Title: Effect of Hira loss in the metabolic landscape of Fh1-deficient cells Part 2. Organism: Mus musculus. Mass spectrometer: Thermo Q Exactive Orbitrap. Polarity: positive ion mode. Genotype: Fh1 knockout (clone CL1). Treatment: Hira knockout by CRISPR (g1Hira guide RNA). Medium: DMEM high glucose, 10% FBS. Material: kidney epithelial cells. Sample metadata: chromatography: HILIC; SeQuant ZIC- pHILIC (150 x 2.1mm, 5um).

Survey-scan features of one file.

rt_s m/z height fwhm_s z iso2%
82 297.243 5.5e5 5 - -
82 344.316 4.6e5 9 - -
83 780.459 1.4e6 14 1 -
83 496.304 1.3e6 16 2 -
83 446.275 1.3e6 10 - -
83 430.280 1.1e6 11 1 -
83 343.169 1.1e6 16 - -
83 413.254 1.0e6 12 - -
83 232.137 8.5e5 6 - -
83 370.295 8.1e5 15 - -
83 277.128 7.5e5 10 - -
83 392.186 7.4e5 12 - -
83 325.201 7.0e5 14 - -
83 570.355 5.1e5 11 - -
83 264.144 4.7e5 8 - -
83 105.070 4.3e5 17 - -
83 363.310 4.2e5 15 - -
83 103.570 3.7e5 6 - -
84 255.159 1.3e6 8 - -
84 277.180 1.1e6 16 - -
84 421.260 1.1e6 16 2 -
84 272.186 1.0e6 6 - -
84 377.233 9.9e5 12 - -
84 480.308 8.9e5 12 - -
84 250.165 8.9e5 9 - -
84 544.340 8.7e5 12 - -
84 696.437 8.5e5 11 - -
84 163.111 7.9e5 12 - -
84 400.342 6.6e5 12 - -
84 195.138 6.0e5 10 - -
84 249.206 5.9e5 10 - -
84 500.278 5.5e5 9 - -
84 280.175 4.2e5 12 - -
84 464.314 4.2e5 9 - -
84 440.282 4.2e5 10 - -
84 481.281 3.9e5 9 - -
85 218.121 1.3e6 8 - -
85 288.253 1.3e6 12 - -
85 480.345 1.0e6 12 - -
85 98.984 9.6e5 29 - -
85 105.034 9.4e5 10 - -
85 546.356 8.0e5 14 - -
85 221.096 7.3e5 16 - -
85 550.387 7.0e5 14 - -
85 118.065 6.9e5 16 - -
85 140.011 6.6e5 14 - -
85 209.096 4.9e5 14 - -
85 370.332 4.8e5 15 - -
85 462.270 4.7e5 8 - -
85 411.238 4.6e5 10 - -
85 412.269 4.3e5 10 - -
85 205.143 4.0e5 17 - -
85 256.154 3.9e5 10 - -
85 158.154 3.5e5 17 - -
85 241.180 3.2e5 9 - -
87 466.329 1.0e6 12 - -
87 652.411 9.8e5 15 - -
87 474.292 9.7e5 14 2 -
87 419.240 9.7e5 22 - -
87 225.148 8.9e5 11 - -
87 508.376 8.4e5 15 - -
87 249.185 7.3e5 12 - -
87 359.149 6.9e5 9 - -
87 221.138 5.5e5 8 - -
87 258.279 5.4e5 8 - -
87 211.133 5.4e5 9 - -
87 228.196 5.4e5 9 - -
87 399.358 5.2e5 10 - -
87 185.117 4.9e5 10 - -
87 431.095 4.8e5 11 - -
87 316.285 4.1e5 9 - -
87 380.253 4.0e5 15 - -
87 339.180 3.9e5 9 - -
87 213.149 3.9e5 9 - -
87 434.339 3.8e5 9 - -
87 73.065 3.1e5 8 - -
88 452.278 1.2e6 12 - -
88 526.293 8.9e5 11 - -
88 131.107 7.5e5 9 - -
88 482.325 7.4e5 11 - -
88 115.075 5.9e5 10 - -
88 398.326 5.4e5 9 - -
88 187.097 4.6e5 10 - -
88 568.340 4.4e5 12 - -
88 508.340 4.1e5 6 - -
89 315.174 1.6e6 25 - -
89 468.308 1.3e6 9 - -
89 438.298 1.2e6 12 - -
89 149.060 1.2e6 10 - -
89 163.133 1.1e6 10 - -
89 345.185 1.1e6 17 - -
89 226.180 9.6e5 5 - -
89 153.091 8.7e5 9 - -
89 208.154 8.2e5 5 - -
89 440.313 7.2e5 9 - -
89 328.233 6.0e5 6 - -
89 316.177 5.8e5 21 - -
89 169.122 5.4e5 6 - -
89 232.191 4.4e5 5 - -
89 123.117 4.0e5 14 - -
